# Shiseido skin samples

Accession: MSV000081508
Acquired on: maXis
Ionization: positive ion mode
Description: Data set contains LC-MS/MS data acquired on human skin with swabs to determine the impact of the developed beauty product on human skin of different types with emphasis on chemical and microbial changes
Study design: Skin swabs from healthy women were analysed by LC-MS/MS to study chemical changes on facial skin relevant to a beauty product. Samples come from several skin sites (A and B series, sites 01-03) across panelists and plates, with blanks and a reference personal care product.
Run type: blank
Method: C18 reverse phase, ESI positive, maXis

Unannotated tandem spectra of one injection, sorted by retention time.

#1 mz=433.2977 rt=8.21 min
- ++++, over 70%: 433.2979
- +++, 30 to 70%: 251.0493
- ++, 10 to 30%: 431.2610; 252.0516; 247.0088; 229.0007
- +, up to 10%: 431.3906; 431.3406; 331.3014; 281.1115; 248.0103; 232.9949; 230.9928; 217.0070; 214.9907; 197.0144; 196.9761; 194.9945

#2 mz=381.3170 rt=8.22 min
- ++++, over 70%: 379.3229; 379.2876; 377.2284; 375.2195; 338.2523; 195.1210; 191.1405; 139.1183; 117.0770
- +++, 30 to 70%: 379.0863; 350.2792; 346.3493; 305.1714; 219.1570; 217.1383; 209.0550; 185.1559; 115.0736

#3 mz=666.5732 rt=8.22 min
- ++++, over 70%: 666.5728
- ++, 10 to 30%: 663.4997; 647.6107; 647.5043; 646.5987; 407.2993; 393.3108; 391.2997; 391.2700; 383.2990; 349.2118; 333.2774; 333.1193; 243.1776; 234.1732; 195.0505; 191.1465; 89.0647

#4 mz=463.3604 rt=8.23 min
- ++++, over 70%: 463.3605
- +++, 30 to 70%: 461.4040; 461.3706
- ++, 10 to 30%: 461.3241; 441.3139; 436.3587; 405.3289; 398.2258; 377.2241; 343.3383; 306.2225; 291.1449; 276.1950; 267.1812; 233.1095; 210.9572; 206.9435; 195.0985

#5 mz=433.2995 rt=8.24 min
- ++++, over 70%: 433.2997
- +++, 30 to 70%: 251.0461
- ++, 10 to 30%: 229.0024
- +, up to 10%: 431.3523; 431.2694; 351.1824; 332.3292; 268.1023; 252.0489; 247.0136; 232.9977; 214.9903; 213.0043; 198.9921; 197.0100; 195.9933; 194.9969; 179.0008

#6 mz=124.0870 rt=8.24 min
- ++++, over 70%: 124.0877
- ++, 10 to 30%: 123.0966
- +, up to 10%: 124.0407; 123.9620

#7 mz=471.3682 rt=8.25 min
- ++++, over 70%: 469.3173; 171.0135
- +++, 30 to 70%: 471.3741; 239.1088
- ++, 10 to 30%: 434.2951; 432.3005; 410.2775; 409.2732; 389.3038; 329.1747; 289.2160; 240.1293; 223.0991; 214.0095; 212.9501; 206.9357; 196.9984; 137.0050

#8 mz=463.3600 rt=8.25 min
- ++++, over 70%: 463.3618
- ++, 10 to 30%: 461.3444; 461.2772; 460.3936; 447.2578; 405.3163; 373.1022; 238.1802; 199.1112; 195.0033; 184.2185; 153.1761; 153.0547; 151.0719
- +, up to 10%: 461.3911; 448.5498; 323.1597; 182.0504

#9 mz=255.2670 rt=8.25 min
- ++++, over 70%: 255.2634; 232.0510; 139.9880

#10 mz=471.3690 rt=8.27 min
- ++++, over 70%: 471.3661; 239.1127
- +++, 30 to 70%: 171.0148
- ++, 10 to 30%: 469.3404; 469.3014; 433.2948; 431.3893; 409.3186; 308.9779; 305.2063; 304.1367; 240.1106; 214.9957; 195.9973; 172.0101; 158.0196; 153.0043; 111.1146

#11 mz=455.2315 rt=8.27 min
- ++++, over 70%: 455.2382
- +++, 30 to 70%: 273.0331
- ++, 10 to 30%: 453.3618; 453.2748; 436.3125; 436.2386; 435.4227; 434.3030; 420.3941; 417.4239; 393.3631; 368.2981; 266.9874; 183.1025; 171.0134; 130.1620; 97.0984; 85.1010

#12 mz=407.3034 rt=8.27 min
- ++++, over 70%: 407.3060
- +++, 30 to 70%: 405.3268; 389.2957; 171.0146
- ++, 10 to 30%: 405.4225; 405.3687; 405.2729; 304.2766; 275.2717; 253.1820; 236.1709; 231.1410; 182.1173; 168.0635; 155.0187; 151.0384; 123.1117; 99.0804

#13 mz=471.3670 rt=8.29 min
- ++++, over 70%: 471.3696
- +++, 30 to 70%: 469.3132; 239.1124; 171.0126
- ++, 10 to 30%: 469.3639; 437.3708; 433.2941; 428.3873; 411.2781; 409.2846; 407.2941; 221.1036; 205.1188; 196.9521; 179.0641; 169.0393; 163.0297; 155.0240

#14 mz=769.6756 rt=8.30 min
- ++++, over 70%: 769.6714
- ++, 10 to 30%: 767.5355; 767.4540; 753.6245; 711.3827; 436.2713; 247.0081; 233.1730; 232.9987; 229.0003; 214.9889; 211.9876; 198.9896; 197.0137; 180.9804; 180.0015; 179.0015
- +, up to 10%: 101.0944

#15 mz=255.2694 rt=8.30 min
- ++++, over 70%: 255.2685
- +++, 30 to 70%: 113.1355; 111.1231
- +, up to 10%: 195.9403

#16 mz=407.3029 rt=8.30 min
- ++++, over 70%: 407.2968
- +++, 30 to 70%: 172.9899
- ++, 10 to 30%: 405.3925; 405.3623; 405.3094; 391.3582; 363.3520; 362.3375; 331.2012; 326.3369; 281.1669; 267.1552; 260.0357; 239.2340; 177.1290; 172.0882; 156.1371; 133.0823

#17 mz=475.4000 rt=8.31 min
- ++++, over 70%: 475.3990
- ++, 10 to 30%: 473.3854; 239.1128; 171.0141
- +, up to 10%: 473.2920; 472.3740; 407.2977; 393.2964; 391.3098; 389.2905; 240.1149; 223.1182; 179.0504; 172.0157; 155.0164; 153.0044; 137.0093; 121.0166

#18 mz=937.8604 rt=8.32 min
- ++++, over 70%: 937.8614
- ++, 10 to 30%: 247.0149; 228.9993; 214.9858; 213.0063; 198.9898; 194.9952
- +, up to 10%: 933.1945; 672.0878; 467.4002; 449.2920; 435.2761; 216.0017; 214.0064; 196.9915; 185.1833; 178.9981; 101.0703

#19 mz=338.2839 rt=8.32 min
- ++++, over 70%: 338.2802
- ++, 10 to 30%: 336.2635; 336.2267; 321.3204; 321.2428; 321.1916; 277.2262; 266.1913; 226.1620; 134.0987; 101.0607
- +, up to 10%: 320.2591; 281.2501; 277.1058; 261.2597; 247.1141

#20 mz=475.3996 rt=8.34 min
- ++++, over 70%: 475.4008
- +++, 30 to 70%: 171.0134
- ++, 10 to 30%: 239.1128; 223.1213; 153.0023
- +, up to 10%: 473.3742; 473.3358; 473.2933; 455.3385; 407.3034; 406.2894; 391.3099; 222.1121; 221.1031; 173.0239; 172.0163; 155.0212; 137.0095

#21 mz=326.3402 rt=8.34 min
- ++++, over 70%: 326.3431
- ++, 10 to 30%: 284.3000
- +, up to 10%: 323.7841; 322.9335; 311.2985; 307.2966; 307.2506; 293.2825; 266.9855; 238.0385; 231.1450; 223.1588; 209.1892; 141.1691

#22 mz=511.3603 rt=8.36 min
- ++++, over 70%: 511.3584
- ++, 10 to 30%: 509.3394
- +, up to 10%: 509.4709; 473.3746; 429.3131; 372.2924; 345.0792; 342.2164; 292.8058; 255.1416; 254.9951; 249.1883; 245.1030; 241.1113; 197.0808; 183.0626; 157.0327; 123.0926

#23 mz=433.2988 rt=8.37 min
- ++++, over 70%: 433.2988
- ++, 10 to 30%: 431.3773; 413.2671; 393.2957; 247.0151; 229.0004; 195.9940; 194.9972; 178.9998
- +, up to 10%: 431.3352; 301.0898; 251.0557; 233.0022; 231.0148; 230.9814; 217.0053; 213.0029; 164.9866

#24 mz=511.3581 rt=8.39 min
- ++++, over 70%: 511.3635
- +, up to 10%: 509.5819; 509.3608; 509.3379; 508.3868; 494.2598; 477.4521; 474.3570; 408.3038; 407.3054; 286.2085; 242.1638; 241.2496; 239.1114; 221.1523; 182.1196; 175.1075; 143.0129

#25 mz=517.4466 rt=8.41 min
- ++++, over 70%: 517.4509; 475.3960; 171.0152
- +++, 30 to 70%: 515.3761; 477.4105
- ++, 10 to 30%: 515.4624; 514.3860; 485.3484; 476.4022; 403.3323; 241.1160; 223.1250; 176.0720; 172.0119; 171.1052; 157.0210; 155.0241; 121.0115

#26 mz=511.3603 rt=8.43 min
- ++++, over 70%: 511.3596
- +, up to 10%: 509.5912; 509.3765; 509.3414; 508.5474; 473.3860; 473.3261; 417.3705; 408.2993; 342.1143; 309.2292; 278.1787; 239.1154; 175.1304; 171.0142; 125.0672; 97.1154; 87.0885

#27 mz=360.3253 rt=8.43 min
- ++++, over 70%: 360.3288
- ++, 10 to 30%: 185.1326; 173.1410; 150.1357
- +, up to 10%: 341.3109; 282.0610; 231.1786; 163.0715; 131.0893; 77.0062

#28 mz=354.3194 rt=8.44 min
- ++++, over 70%: 331.3027
- +++, 30 to 70%: 354.3148; 352.3701; 337.3120; 337.1865; 305.2241; 163.0397; 95.0151
- ++, 10 to 30%: 352.3286; 338.3155; 335.3079; 332.3130; 324.3295; 313.2942; 175.1348; 161.1314; 149.0939; 119.0699

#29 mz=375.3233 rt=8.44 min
- ++++, over 70%: 375.3226
- +++, 30 to 70%: 331.3063
- ++, 10 to 30%: 373.3139; 373.2181; 373.1833; 359.3332; 356.3002; 333.2828; 319.2978; 238.2609; 159.0469; 145.0946
- +, up to 10%: 299.2797; 285.2549; 255.2089

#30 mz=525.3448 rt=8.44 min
- ++++, over 70%: 525.3527
- +++, 30 to 70%: 523.6031; 522.5967
- ++, 10 to 30%: 522.6487; 489.4845; 239.1476; 195.0663; 171.0115; 153.0098; 117.0504
- +, up to 10%: 478.4377; 438.2258; 434.0480; 369.2841; 192.1792; 169.1226; 134.0908; 101.0703

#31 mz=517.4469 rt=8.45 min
- ++++, over 70%: 517.4450
- ++, 10 to 30%: 515.4395; 514.3599; 476.4026; 475.3944; 391.3057; 372.2929; 239.1136; 223.1214; 172.0145; 153.0049
- +, up to 10%: 501.3539; 241.1049; 193.0791; 184.9071; 165.0539; 137.1386; 137.0144

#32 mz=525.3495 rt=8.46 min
- ++++, over 70%: 525.3495; 522.6000
- +++, 30 to 70%: 523.5982
- ++, 10 to 30%: 522.3877; 173.0223
- +, up to 10%: 523.4794; 521.5590; 482.2851; 352.2174; 267.1049; 239.1160; 227.1061; 209.0609; 183.1808; 171.0142; 160.0134; 152.9956; 111.1172

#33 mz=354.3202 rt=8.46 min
- ++++, over 70%: 354.3240; 339.3357; 246.2278; 222.0478
- +++, 30 to 70%: 352.3403; 352.2140; 349.3032; 337.3417; 335.3351; 331.3058; 313.2882; 309.2590; 305.1849; 293.1009; 185.1339; 167.1823; 99.0636; 96.0829

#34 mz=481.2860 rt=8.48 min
- ++++, over 70%: 481.2824
- ++, 10 to 30%: 478.4046
- +, up to 10%: 479.4353; 474.9155; 463.1817; 463.1399; 461.4189; 443.3127; 408.3844; 405.2556; 281.0627; 253.0986; 241.1102; 225.1084; 183.0539; 180.0624; 153.1713; 137.0926

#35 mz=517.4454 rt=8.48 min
- ++++, over 70%: 517.4445; 475.3978
- +++, 30 to 70%: 476.4025; 171.0111
- ++, 10 to 30%: 515.3751; 514.3776; 503.1029; 497.3884; 391.3210; 347.1732; 223.1133; 155.0206; 121.0131
- +, up to 10%: 514.4951; 514.4108; 501.4492; 408.3094; 360.2848

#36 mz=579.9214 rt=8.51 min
- ++++, over 70%: 173.1582; 115.1143
- +++, 30 to 70%: 579.9232; 578.3912; 577.5468; 577.4360; 514.0492; 505.3302; 485.3260; 447.2888; 405.1512; 327.7488; 269.7285; 243.1718; 231.1990; 177.1125; 175.1309; 133.0983

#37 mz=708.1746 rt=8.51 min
- ++++, over 70%: 708.1736
- ++, 10 to 30%: 706.1595; 705.5506; 705.4950; 705.2011; 572.0610; 449.1017; 447.1303; 430.1033; 407.2976; 374.0967; 373.0956; 361.0220; 302.0667; 300.0699; 283.0458; 228.0513; 117.0915

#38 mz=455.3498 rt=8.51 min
- ++++, over 70%: 455.3479
- ++, 10 to 30%: 438.4789; 436.3693; 314.2811; 273.1189; 230.9998; 184.0982; 134.9939; 127.0811; 125.0933; 115.0780; 101.0621
- +, up to 10%: 437.3049; 387.2869; 386.3640; 307.2339; 232.9980; 163.1451

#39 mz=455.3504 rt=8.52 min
- ++++, over 70%: 455.3454
- ++, 10 to 30%: 453.3577; 413.2710; 283.2601; 214.0053; 95.0869
- +, up to 10%: 439.3803; 437.4063; 436.4179; 435.3083; 421.3751; 384.2528; 353.1890; 309.2140; 256.1132; 184.9752; 122.1071; 80.9480

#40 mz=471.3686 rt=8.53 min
- ++++, over 70%: 471.3616; 469.3888; 171.0117
- +++, 30 to 70%: 469.3230
- ++, 10 to 30%: 450.3863; 434.2952; 433.3051; 407.3007; 344.1977; 329.2109; 306.2752; 240.1222; 239.1119; 181.0061; 172.0136; 154.0058; 152.9984; 121.0080

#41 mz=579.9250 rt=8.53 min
- ++++, over 70%: 579.9314; 577.5274; 577.4430; 174.1569; 173.1530; 115.1117
- +++, 30 to 70%: 578.4077; 577.3918; 576.5168; 543.4150; 527.4095; 443.2856; 328.2816; 269.7215; 255.9661; 234.9748; 124.1244; 97.1035

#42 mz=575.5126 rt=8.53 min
- ++++, over 70%: 575.5140
- ++, 10 to 30%: 573.5007; 175.1324
- +, up to 10%: 573.4024; 572.4355; 572.4196; 555.4435; 539.4274; 513.4416; 331.3030; 244.1644; 233.1777; 209.1478; 208.1062; 187.1488; 173.1561; 103.0753; 77.0607

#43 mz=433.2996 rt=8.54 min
- ++++, over 70%: 433.2981
- ++, 10 to 30%: 229.0007; 197.0099
- +, up to 10%: 431.4029; 387.3511; 327.2728; 297.1079; 281.1075; 267.0930; 247.0111; 232.9960; 214.9792; 213.0061; 210.9921; 198.9919; 196.9787; 195.0010; 179.0014

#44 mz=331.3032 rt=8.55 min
- ++++, over 70%: 331.3040; 329.1889; 113.0839
- +++, 30 to 70%: 329.2366; 288.7991; 287.1064; 259.1880; 258.8645; 244.1770; 204.1461; 197.2270; 155.1239; 140.1330; 131.0923; 91.0558
- ++, 10 to 30%: 269.2833

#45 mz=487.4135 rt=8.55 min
- ++++, over 70%: 487.4130
- ++, 10 to 30%: 485.3608; 485.3226; 471.3627; 431.4073; 331.2213; 325.2649; 239.1127; 209.0523; 177.1321; 171.0154; 118.9994; 115.1152
- +, up to 10%: 485.4024; 476.3885; 431.3549; 227.1400; 219.1893

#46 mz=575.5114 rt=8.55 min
- ++++, over 70%: 575.5093
- ++, 10 to 30%: 573.4935
- +, up to 10%: 573.4478; 542.4992; 542.3413; 540.5227; 539.4242; 390.2386; 371.2453; 327.2785; 296.3282; 263.2064; 254.9982; 197.1981; 115.1131; 101.1044; 83.0843; 80.9497

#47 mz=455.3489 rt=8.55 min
- ++++, over 70%: 455.3495
- ++, 10 to 30%: 452.9820; 437.4388; 434.3354; 413.3233; 386.3135; 354.3161; 328.2645; 309.1919; 297.2364; 250.1778; 249.0089; 240.2023; 237.2517; 211.1753; 193.1539; 171.0156; 121.1008

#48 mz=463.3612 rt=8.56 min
- ++++, over 70%: 463.3647; 461.3722; 460.3712; 448.3818; 447.4083; 333.2298; 264.1161; 109.0962
- +++, 30 to 70%: 461.3357; 443.3990; 439.1933; 405.3410; 381.3434; 322.2860; 285.0114; 272.0288; 222.0548; 213.0447

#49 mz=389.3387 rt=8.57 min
- ++++, over 70%: 389.3398
- ++, 10 to 30%: 376.8284
- +, up to 10%: 387.3258; 373.2126; 372.0064; 362.2879; 351.3206; 338.9293; 272.1063; 247.1266; 231.1373; 224.0678; 205.0284; 184.8848; 169.0520; 149.0228; 147.0119; 99.0600

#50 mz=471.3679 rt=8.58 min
- ++++, over 70%: 469.3847
- +++, 30 to 70%: 471.3746
- ++, 10 to 30%: 469.3429; 434.2949; 239.1155; 171.0135
- +, up to 10%: 452.4177; 433.2964; 302.0865; 277.2563; 240.1066; 223.2036; 223.1227; 198.0144; 194.9991; 171.0498; 137.0105; 88.0761

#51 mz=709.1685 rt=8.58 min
- ++++, over 70%: 707.1699
- +++, 30 to 70%: 709.1708
- ++, 10 to 30%: 707.5109
- +, up to 10%: 706.4852; 287.0042; 233.1726; 223.0650

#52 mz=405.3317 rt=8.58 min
- ++++, over 70%: 405.3321
- +++, 30 to 70%: 169.0336
- ++, 10 to 30%: 403.3101
- +, up to 10%: 403.4094; 403.2752; 403.2233; 389.1281; 386.3093; 385.3292; 362.2044; 175.1069; 171.0131; 167.0811; 153.0342; 152.9959; 151.1503; 131.0911

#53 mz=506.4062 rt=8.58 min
- ++++, over 70%: 471.3743
- +++, 30 to 70%: 472.3712; 239.1136
- ++, 10 to 30%: 504.3708; 491.4473; 431.1194; 395.7363; 349.3487; 349.2070; 315.1151; 307.1980; 283.1672; 241.1055; 235.1165; 223.1752; 165.0925; 159.0832; 95.0817

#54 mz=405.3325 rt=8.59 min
- ++++, over 70%: 405.3325
- +, up to 10%: 403.4084; 403.3510; 403.2217; 396.3177; 392.1696; 379.3516; 334.3376; 265.1600; 243.1955; 223.1430; 172.1765; 172.0146; 171.0139; 169.0365; 167.0552; 151.0360; 110.0609

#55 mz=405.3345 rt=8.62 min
- ++++, over 70%: 405.3321
- ++, 10 to 30%: 167.0500
- +, up to 10%: 403.3580; 403.1922; 370.2964; 275.1203; 272.2223; 270.2599; 224.0740; 171.0159; 169.0340; 161.0351; 155.0185; 153.0082; 151.0930; 149.0472; 149.0235

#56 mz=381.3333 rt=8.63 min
- ++++, over 70%: 381.3337
- ++, 10 to 30%: 359.3295; 271.2252
- +, up to 10%: 379.3349; 379.2648; 363.3159; 362.3491; 354.2158; 344.2896; 325.2073; 305.1716; 285.0237; 282.2054; 218.1933; 217.1980; 209.0533; 191.1163; 95.0825

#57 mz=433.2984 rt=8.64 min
- ++++, over 70%: 433.3006
- ++, 10 to 30%: 281.1033; 247.0117; 232.9952; 229.0014; 214.9838; 213.0061; 197.0120; 194.9978; 179.0002; 164.9831
- +, up to 10%: 283.0852; 267.0913; 265.0408; 249.0102; 198.9925; 182.9988; 180.9809

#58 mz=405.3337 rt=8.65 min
- ++++, over 70%: 405.3344
- +++, 30 to 70%: 403.3552
- ++, 10 to 30%: 171.0113; 169.0517; 153.0016
- +, up to 10%: 402.9618; 351.1553; 346.2354; 327.0594; 287.0868; 167.0586; 155.0206; 137.0064

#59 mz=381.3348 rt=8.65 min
- ++++, over 70%: 381.3336
- ++, 10 to 30%: 372.2380; 359.3404
- +, up to 10%: 379.2790; 365.3728; 365.3403; 365.2708; 363.2588; 298.3186; 293.1470; 271.2302; 233.0775; 225.2226; 126.1356; 81.0439

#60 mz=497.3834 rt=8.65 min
- ++++, over 70%: 497.3808
- ++, 10 to 30%: 495.5737; 495.3945; 495.3604; 494.5764
- +, up to 10%: 495.3031; 482.3684; 475.4002; 445.4426; 415.3160; 285.1849; 270.3175; 269.2395; 225.0431; 223.1647; 199.2094; 197.0742; 173.1288
